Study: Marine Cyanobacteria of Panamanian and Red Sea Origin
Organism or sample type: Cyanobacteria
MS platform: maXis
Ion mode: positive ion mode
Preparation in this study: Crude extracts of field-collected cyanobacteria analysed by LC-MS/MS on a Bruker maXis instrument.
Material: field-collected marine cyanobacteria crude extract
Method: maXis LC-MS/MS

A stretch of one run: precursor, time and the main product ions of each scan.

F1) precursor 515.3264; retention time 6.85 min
#m/z	Rel. Int. (%)
109.100	42
133.084	96
147.076	40
191.109	34
209.121	26
211.137	49
217.186	25
232.041	28
271.163	28
277.214	25
278.228	23
283.175	33
321.244	48
344.243	25
363.250	47
370.151	28
403.235	100
404.237	34
405.234	22
424.189	27
472.350	22
513.313	27

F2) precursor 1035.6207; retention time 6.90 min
#m/z	Rel. Int. (%)
239.236	8
515.312	16
516.325	6
540.340	13
548.259	4
783.665	6
1035.611	100

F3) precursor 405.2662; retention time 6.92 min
#m/z	Rel. Int. (%)
110.060	2
142.059	5
172.090	2
187.108	2
199.134	2
278.166	2
293.134	4
305.172	2
317.683	3
334.183	3
371.080	2
389.277	2
405.262	100

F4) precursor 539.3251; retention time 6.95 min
#m/z	Rel. Int. (%)
109.097	6
145.100	8
157.096	11
159.115	7
161.132	18
171.117	8
203.137	6
249.146	8
287.244	12
295.012	8
379.288	9
389.161	6
439.250	6
457.211	8
479.191	9
509.256	6
537.338	100
539.321	86

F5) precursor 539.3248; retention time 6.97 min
#m/z	Rel. Int. (%)
91.058	9
105.070	13
119.090	9
134.105	9
137.074	9
161.132	12
165.056	9
171.120	14
248.121	9
259.245	9
269.229	11
287.237	13
287.282	11
361.260	9
379.284	14
425.213	9
451.221	12
452.209	11
523.325	9
530.285	11
537.340	64
539.322	100

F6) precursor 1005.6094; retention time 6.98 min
#m/z	Rel. Int. (%)
239.236	3
316.131	3
356.306	2
401.292	2
510.312	2
515.317	100
516.321	29
517.331	6
532.287	3
595.340	4
805.478	3
1002.613	3
1005.602	22

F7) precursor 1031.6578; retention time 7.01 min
#m/z	Rel. Int. (%)
100.115	7
225.155	8
263.140	7
515.317	42
516.317	13
527.317	8
531.371	8
539.318	100
540.256	7
540.318	17
541.318	11
659.374	5
1013.620	7
1014.623	9

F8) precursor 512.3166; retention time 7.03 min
#m/z	Rel. Int. (%)
109.102	23
135.116	24
191.092	17
217.038	34
224.169	18
239.237	28
257.238	31
259.078	25
267.065	18
293.063	17
313.279	31
323.268	22
331.284	26
332.292	39
340.279	25
383.280	48
387.245	23
401.289	100
402.290	49
466.279	19
505.213	29
509.214	18

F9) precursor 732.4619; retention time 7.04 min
#m/z	Rel. Int. (%)
109.101	9
123.118	11
139.111	8
154.087	7
179.180	12
197.189	9
207.212	13
213.090	10
217.194	17
235.204	18
322.274	13
330.191	100
331.192	21
464.340	12
482.345	8
564.391	54
565.384	17
582.399	33
583.406	10
600.411	81
601.414	32
602.415	9

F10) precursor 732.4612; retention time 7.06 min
#m/z	Rel. Int. (%)
179.180	19
197.189	12
207.210	13
213.090	9
217.193	10
235.206	23
253.221	8
304.260	23
322.278	9
330.192	63
331.193	14
332.252	9
333.253	10
379.150	22
564.386	32
565.389	21
582.399	35
583.402	10
600.411	100
601.414	44
602.417	19
730.408	9

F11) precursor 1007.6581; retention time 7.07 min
#m/z	Rel. Int. (%)
223.127	4
281.186	3
515.317	100
516.320	31
517.322	7
634.355	3
667.443	3
886.489	5
1005.599	32

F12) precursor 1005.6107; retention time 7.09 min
#m/z	Rel. Int. (%)
50.056	9
191.104	11
340.200	5
402.326	7
515.319	100
516.323	37
518.313	5
608.370	5
710.333	7
1003.550	5
1005.603	52

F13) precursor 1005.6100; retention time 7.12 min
#m/z	Rel. Int. (%)
191.106	10
325.103	6
473.194	5
475.199	8
515.318	100
516.322	35
574.809	8
581.221	8
635.365	8
647.305	5
649.272	6
651.198	8
651.304	8
652.335	5
752.287	5
1005.597	63

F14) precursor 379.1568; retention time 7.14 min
#m/z	Rel. Int. (%)
107.048	5
110.058	4
131.005	3
133.064	4
137.157	3
143.083	5
145.063	5
159.013	6
177.022	4
189.051	46
190.051	6
191.103	11
202.067	4
203.072	4
213.088	100
214.091	19
219.066	4
223.032	4
231.095	9
361.279	4
377.239	5
379.153	13

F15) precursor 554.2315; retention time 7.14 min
#m/z	Rel. Int. (%)
145.062	12
158.070	14
191.106	100
192.110	16
193.118	10
197.078	13
205.097	13
283.085	16
301.098	9
367.124	13
377.100	12
379.150	11
385.139	10
386.133	11
395.116	13
413.129	12
437.166	10
447.206	11
455.168	11
473.179	10
551.271	14
552.281	10

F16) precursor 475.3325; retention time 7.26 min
#m/z	Rel. Int. (%)
95.087	5
103.042	5
109.029	7
109.060	4
127.036	7
151.075	4
153.057	5
183.067	4
201.075	4
211.004	5
219.085	4
239.238	10
240.238	7
283.114	5
311.245	6
313.272	49
314.277	19
362.942	5
427.303	4
434.256	4
457.311	12
475.327	100

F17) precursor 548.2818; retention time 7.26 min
#m/z	Rel. Int. (%)
178.188	7
225.110	7
267.188	7
268.129	11
270.149	5
295.149	7
304.175	7
365.139	8
421.216	8
488.249	12
490.260	5
490.304	7
512.310	5
524.375	7
530.406	10
533.226	6
546.300	10
546.392	13
548.274	100

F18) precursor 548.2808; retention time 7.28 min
#m/z	Rel. Int. (%)
139.078	4
207.050	6
215.120	6
257.239	5
321.651	6
353.124	5
382.235	3
440.777	5
452.686	5
479.247	5
488.252	7
490.252	6
491.251	4
528.276	4
546.385	7
548.274	100

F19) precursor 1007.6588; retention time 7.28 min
#m/z	Rel. Int. (%)
239.237	1
263.132	1
267.169	2
281.188	3
331.291	3
431.783	1
510.101	1
511.291	1
512.303	2
512.814	1
513.306	1
514.255	1
515.319	100
515.503	2
516.322	37
517.325	9
518.317	2
518.702	1
519.246	2
532.283	1
716.431	1
1005.599	25

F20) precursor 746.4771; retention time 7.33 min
#m/z	Rel. Int. (%)
179.179	13
217.193	11
219.208	12
236.197	14
253.221	9
308.192	14
332.255	10
344.207	39
501.272	16
511.179	9
515.328	9
516.331	10
531.297	11
578.397	23
580.386	19
581.385	14
596.412	16
597.414	18
614.424	100
615.427	20
616.435	15
726.443	13

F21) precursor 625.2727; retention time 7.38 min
#m/z	Rel. Int. (%)
111.044	9
121.099	13
251.122	7
338.172	7
365.194	8
473.234	7
502.190	9
503.214	14
507.248	8
520.243	7
537.240	8
539.209	9
540.206	7
547.230	24
548.236	13
565.252	8
566.246	10
575.234	11
576.224	9
607.258	15
608.250	7
625.264	100

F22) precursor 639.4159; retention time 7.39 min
#m/z	Rel. Int. (%)
249.106	62
314.279	47
392.708	49
393.213	100
394.340	64
422.255	42
501.824	56
519.230	40
526.266	55
539.242	55
555.843	62
556.232	55
636.403	50
637.348	41
637.396	66

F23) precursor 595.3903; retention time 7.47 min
#m/z	Rel. Int. (%)
98.060	5
121.101	4
139.086	3
157.041	4
199.095	6
245.112	4
246.126	4
250.070	4
253.134	5
271.154	5
275.044	5
295.187	5
375.243	3
431.181	3
469.242	4
509.275	4
531.280	3
565.241	4
593.255	3
593.386	4
593.427	4
595.383	100

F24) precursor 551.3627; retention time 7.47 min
#m/z	Rel. Int. (%)
148.079	6
156.041	7
186.087	11
201.076	6
244.137	9
288.170	7
298.190	6
383.157	11
419.224	6
465.238	10
466.251	7
488.254	7
490.237	8
521.249	6
531.298	8
531.789	6
533.266	5
548.276	37
548.402	7
548.432	7
549.278	24
551.356	100

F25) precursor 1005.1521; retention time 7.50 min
#m/z	Rel. Int. (%)
239.238	1
313.275	2
331.284	2
512.310	3
512.810	2
513.314	2
515.320	100
516.323	22
517.324	5
758.470	1
758.976	1

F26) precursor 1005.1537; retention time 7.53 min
#m/z	Rel. Int. (%)
257.241	1
313.276	1
331.285	5
333.280	2
436.294	1
511.287	1
512.302	2
512.807	2
513.317	2
515.320	100
516.159	1
516.324	21
517.324	4
893.475	1
919.514	1
920.480	1
984.647	1
1002.623	1

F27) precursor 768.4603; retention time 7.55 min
#m/z	Rel. Int. (%)
110.996	3
247.207	3
375.251	3
447.268	3
472.722	3
515.330	2
522.337	9
523.349	3
540.316	5
558.273	2
574.297	3
614.424	3
615.436	3
636.408	8
654.381	40
655.386	20
656.377	4
765.421	4
766.306	3
766.429	3
766.534	6
768.450	100

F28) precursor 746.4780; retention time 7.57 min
#m/z	Rel. Int. (%)
123.116	5
154.087	4
179.178	11
197.190	6
207.211	10
217.195	7
230.138	6
235.206	16
304.263	11
322.273	5
332.261	4
344.206	73
345.211	20
464.335	9
482.349	4
578.403	30
579.410	10
596.416	20
597.418	12
614.425	100
615.428	47
616.427	12

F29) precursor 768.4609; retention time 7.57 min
#m/z	Rel. Int. (%)
119.990	7
159.119	7
346.264	6
408.274	17
422.212	7
427.080	8
439.298	10
522.344	10
523.344	8
540.315	24
574.295	11
614.424	11
636.403	17
637.407	18
654.378	100
655.388	26
656.379	13
741.449	7
758.887	7
765.418	7
766.529	11
766.852	6

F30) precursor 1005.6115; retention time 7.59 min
#m/z	Rel. Int. (%)
105.070	2
271.202	2
325.212	2
416.238	2
515.323	5
516.325	3
585.182	2
691.334	1
758.974	1
919.506	1
920.525	1
985.604	1
989.495	1
1001.609	1
1002.404	1
1005.597	100
